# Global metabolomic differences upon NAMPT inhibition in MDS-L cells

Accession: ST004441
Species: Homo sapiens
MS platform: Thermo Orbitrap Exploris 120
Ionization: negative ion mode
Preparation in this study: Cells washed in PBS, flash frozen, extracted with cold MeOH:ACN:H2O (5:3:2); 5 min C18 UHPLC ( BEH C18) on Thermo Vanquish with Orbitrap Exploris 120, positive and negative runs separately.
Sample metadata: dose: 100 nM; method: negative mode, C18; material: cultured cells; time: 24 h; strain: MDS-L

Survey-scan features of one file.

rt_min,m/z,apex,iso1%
2.55,678.452,2.6e4,-
2.55,68.014,7.7e4,-
2.55,701.539,5.4e4,-
2.55,246.106,3.8e4,-
2.55,487.419,3.6e4,-
2.55,240.081,3.5e4,-
2.55,112.999,4.1e4,-
2.55,317.161,3.5e4,-
2.56,295.189,4.8e4,-
2.56,343.177,3.1e4,-
2.56,345.168,2.6e4,-
2.56,118.933,3.7e5,-
2.56,285.244,5.4e4,-
2.56,383.317,5.0e4,-
2.56,153.869,4.1e4,-
2.56,181.018,3.4e4,-
2.56,542.301,3.0e4,-
2.57,544.485,7.6e4,-
2.57,303.109,4.4e4,-
2.57,479.356,4.0e4,-
2.57,121.944,3.9e4,-
2.57,158.082,3.2e4,-
2.57,130.931,3.2e4,-
2.57,313.238,2.7e4,-
2.57,339.291,1.7e5,-
2.57,122.976,4.7e4,-
2.57,185.045,3.7e4,-
2.57,115.076,3.4e4,-
2.57,287.150,3.3e4,-
2.58,366.222,2.7e5,-
2.58,325.079,1.3e5,-
2.58,187.098,9.7e4,-
2.58,159.942,9.6e4,-
2.58,242.176,5.6e4,-
2.58,261.098,5.5e4,-
2.58,712.487,5.5e4,-
2.58,792.576,4.6e4,-
2.58,155.035,4.1e4,-
2.58,113.061,4.0e4,-
2.58,299.114,4.0e4,-
2.58,201.040,3.6e4,-
2.58,565.246,3.5e4,-
2.58,103.957,3.0e4,-
2.58,369.268,2.7e4,-
2.58,385.100,8.9e4,-
2.58,378.294,4.8e4,-
2.58,169.087,4.6e4,-
2.58,189.077,4.0e4,-
2.58,87.045,3.5e4,-
2.58,187.134,3.4e4,-
2.58,595.370,3.3e4,-
2.58,211.988,3.1e4,-
2.58,253.217,2.6e4,-
2.59,229.144,3.8e4,-
2.59,613.383,3.4e4,-
2.59,137.024,3.2e4,-
2.59,285.134,3.1e4,-
2.59,408.269,8.1e4,-
2.59,181.014,2.5e4,-
2.60,681.296,3.6e5,39
2.60,337.236,4.0e4,-
2.60,679.547,3.9e4,-
2.60,73.030,3.5e4,-
2.60,145.039,2.8e4,-
2.60,678.297,1.0e5,-
2.60,657.528,7.1e4,35
2.60,311.981,4.5e4,-
2.60,445.248,3.5e4,-
2.60,239.092,3.2e4,-
2.61,426.188,6.6e4,-
2.61,249.153,4.7e4,-
2.61,538.377,2.9e4,-
2.61,755.526,2.9e4,-
2.61,180.034,1.2e5,-
2.61,408.269,9.1e4,-
2.61,160.868,4.7e4,-
2.61,95.952,4.6e4,-
2.62,701.540,4.6e4,-
2.62,616.355,3.8e4,-
2.62,143.108,3.2e4,-
2.62,116.964,2.9e4,-
2.62,239.202,1.9e5,-
2.62,175.061,6.5e4,-
2.62,271.082,4.6e4,-
2.62,301.093,3.3e4,-
2.63,285.244,2.0e5,24
2.63,443.259,6.7e4,-
2.63,78.959,3.9e4,-
2.63,211.060,3.2e4,-
2.63,79.018,2.9e4,-
2.63,218.852,2.5e4,-
2.63,614.358,2.4e5,48
2.63,537.384,1.9e5,-
2.63,536.406,5.3e4,-
2.63,327.254,5.3e4,-
2.63,569.497,4.9e4,-
2.63,207.012,4.6e4,-
2.63,445.336,4.1e4,-
2.63,227.074,3.9e4,-
2.63,451.325,3.1e4,-
